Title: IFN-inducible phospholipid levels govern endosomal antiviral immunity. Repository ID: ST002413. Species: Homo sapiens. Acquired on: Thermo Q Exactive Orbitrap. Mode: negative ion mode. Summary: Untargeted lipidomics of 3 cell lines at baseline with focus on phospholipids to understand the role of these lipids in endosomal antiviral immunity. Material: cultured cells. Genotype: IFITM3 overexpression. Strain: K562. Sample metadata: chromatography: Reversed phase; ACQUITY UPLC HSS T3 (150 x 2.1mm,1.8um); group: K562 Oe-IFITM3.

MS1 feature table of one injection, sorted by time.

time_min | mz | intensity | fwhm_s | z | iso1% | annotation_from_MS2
5.72 | 313.080 | 4.6e4 | 4 | 1 | 14 |
5.76 | 397.228 | 9.3e4 | 4 | 1 | 20 |
5.84 | 441.255 | 5.1e4 | 4 | 1 | 21 |
5.92 | 421.229 | 6.1e4 | 5 | 1 | 26 |
5.98 | 233.155 | 2.2e5 | 4 | 1 | 16 |
5.99 | 293.181 | 3.4e5 | 4 | 1 | 17 |
6.02 | 199.170 | 1.5e5 | 38 | 1 | 13 |
6.09 | 407.189 | 6.4e4 | 14 | 1 | 22 |
6.09 | 271.229 | 3.3e4 | 23 | 1 | 22 |
6.10 | 410.163 | 1.0e5 | 13 | 1 | 19 |
6.10 | 393.174 | 5.7e4 | 15 | 1 | 24 |
6.13 | 325.186 | 5.0e6 | 13 | 1 | 20 |
6.36 | 653.305 | 7.6e4 | 3 | 1 | 35 |
6.39 | 593.163 | 4.0e4 | 5 | 1 | 42 |
6.39 | 299.260 | 3.9e4 | 12 | 1 | 29 |
6.42 | 250.146 | 7.0e4 | 4 | 1 | 14 |
6.53 | 337.207 | 1.2e5 | 5 | 1 | 18 |
6.58 | 307.196 | 5.0e4 | 6 | 1 | 20 |
6.60 | 225.187 | 3.5e4 | 24 | 1 | 19 |
6.64 | 297.245 | 5.6e4 | 82 | - | - |
6.66 | 339.201 | 4.9e6 | 10 | 1 | 21 |
6.66 | 407.189 | 6.6e4 | 13 | 1 | 27 |
6.68 | 424.179 | 1.1e5 | 10 | - | - |
6.68 | 194.906 | 9.1e4 | 166 | - | - |
6.68 | 421.205 | 6.8e4 | 10 | 1 | 21 |
6.68 | 213.186 | 1.1e5 | 668 | - | - |
6.79 | 585.346 | 2.7e5 | 4 | 1 | 41 |
6.79 | 381.233 | 8.7e4 | 5 | 1 | 22 |
6.80 | 648.342 | 9.7e4 | 4 | 1 | 40 |
6.80 | 653.304 | 5.9e4 | 3 | 1 | 36 |
6.84 | 417.212 | 7.7e4 | 20 | 1 | 29 |
6.93 | 425.260 | 5.3e4 | 5 | 1 | 22 |
7.00 | 165.041 | 3.4e4 | 4 | - | - |
7.11 | 351.223 | 4.2e4 | 4 | 1 | 18 |
7.15 | 205.160 | 1.1e5 | 5 | 1 | 15 |
7.15 | 321.212 | 6.2e4 | 4 | 1 | 20 |
7.20 | 353.217 | 3.9e4 | 8 | 1 | 22 |
7.21 | 473.285 | 1.2e5 | 3 | 1 | 30 |
7.31 | 301.219 | 4.0e4 | 4 | 1 | 18 |
7.35 | 554.349 | 3.5e4 | 4 | 1 | 36 |
7.35 | 540.333 | 3.4e4 | 4 | 1 | 44 | LPC 16:0, C24H50NO7P [M+HCOO]-
7.38 | 489.280 | 3.9e4 | 4 | 1 | 28 |
7.39 | 299.203 | 6.3e4 | 7 | 1 | 22 |
7.39 | 239.202 | 3.8e4 | 20 | 1 | 20 |
7.40 | 664.423 | 3.5e4 | 5 | 1 | 37 |
7.50 | 277.218 | 4.6e4 | 5 | 1 | 20 |
7.57 | 585.367 | 3.4e4 | 5 | 1 | 32 |
7.63 | 540.333 | 2.3e5 | 5 | 1 | 28 |
7.63 | 554.349 | 2.3e5 | 4 | 1 | 30 |
7.66 | 227.202 | 4.7e5 | 13 | 1 | 16 |
7.88 | 580.365 | 6.7e4 | 5 | 1 | 28 | C28H55NO9P-
7.88 | 566.349 | 6.5e4 | 5 | 1 | 33 | LPC 18:1, C26H52NO7P [M+HCOO]-
8.14 | 253.218 | 4.5e5 | 7 | 1 | 16 |
8.14 | 383.176 | 6.3e4 | 565 | - | - |
8.16 | 303.234 | 4.5e4 | 3 | 1 | 23 |
8.17 | 457.319 | 7.7e4 | 5 | 1 | 30 |
8.19 | 223.029 | 4.2e4 | 4 | - | - |
8.37 | 332.175 | 3.8e4 | 21 | - | - |
8.39 | 279.234 | 2.3e5 | 5 | 1 | 20 |
8.40 | 665.358 | 4.4e4 | 22 | - | - |
8.42 | 241.218 | 3.5e5 | 11 | 1 | 17 |
8.43 | 329.250 | 6.2e4 | 4 | 1 | 30 |
8.51 | 681.300 | 7.5e4 | 3 | 1 | 38 |
8.52 | 695.315 | 9.1e4 | 3 | 1 | 40 |
8.70 | 341.271 | 7.5e4 | 5 | 1 | 20 |
8.74 | 339.234 | 9.5e4 | 5 | 1 | 27 |
8.75 | 403.266 | 5.7e4 | 5 | 1 | 28 |
8.82 | 485.351 | 4.1e4 | 5 | 1 | 25 |
8.83 | 267.234 | 7.1e4 | 19 | 1 | 19 |
8.84 | 433.334 | 1.0e5 | 6 | 1 | 34 |
8.87 | 582.380 | 1.5e5 | 5 | 1 | 31 |
8.88 | 568.365 | 1.7e5 | 4 | 1 | 30 |
9.05 | 355.323 | 7.6e4 | 4 | 1 | 24 |
9.11 | 255.234 | 1.4e7 | 6 | 1 | 18 |
9.11 | 391.290 | 5.5e5 | 472 | 1 | 23 |
9.11 | 355.160 | 2.4e5 | 7 | 1 | 23 |
9.11 | 337.238 | 2.0e5 | 6 | 1 | 20 |
9.11 | 587.510 | 1.8e5 | 6 | 1 | 36 |
9.11 | 323.222 | 1.5e5 | 6 | 1 | 20 |
9.11 | 403.266 | 1.0e5 | 7 | 1 | 29 |
9.11 | 340.212 | 9.6e4 | 5 | 1 | 21 |
9.11 | 465.308 | 8.7e4 | 9 | 1 | 28 |
9.11 | 533.457 | 6.9e4 | 5 | 1 | 41 | C32H62NaO4-
9.11 | 701.597 | 6.3e4 | 5 | 1 | 57 |
9.11 | 499.366 | 5.7e4 | 5 | 1 | 24 |
9.11 | 405.225 | 4.8e4 | 7 | 1 | 24 |
9.11 | 579.396 | 4.8e4 | 5 | 1 | 41 |
9.11 | 301.240 | 3.8e4 | 6 | 1 | 30 |
9.11 | 351.222 | 3.8e4 | 6 | - | - |
9.11 | 270.110 | 3.7e4 | 6 | - | - |
9.11 | 419.241 | 3.4e4 | 6 | 1 | 22 |
9.11 | 431.196 | 3.4e4 | 8 | 1 | 41 |
9.11 | 659.550 | 3.3e4 | 6 | 1 | 46 |
9.13 | 371.155 | 5.2e4 | 6 | 1 | 25 |
9.13 | 331.269 | 4.8e4 | 469 | 1 | 28 |
9.22 | 389.293 | 1.5e5 | 5 | 1 | 21 |
9.22 | 375.277 | 7.1e4 | 5 | 1 | 29 |
9.22 | 669.462 | 4.3e4 | 6 | 1 | 40 |
9.35 | 281.250 | 1.6e6 | 6 | 1 | 21 |
9.35 | 242.177 | 5.8e4 | 5 | 1 | 14 |
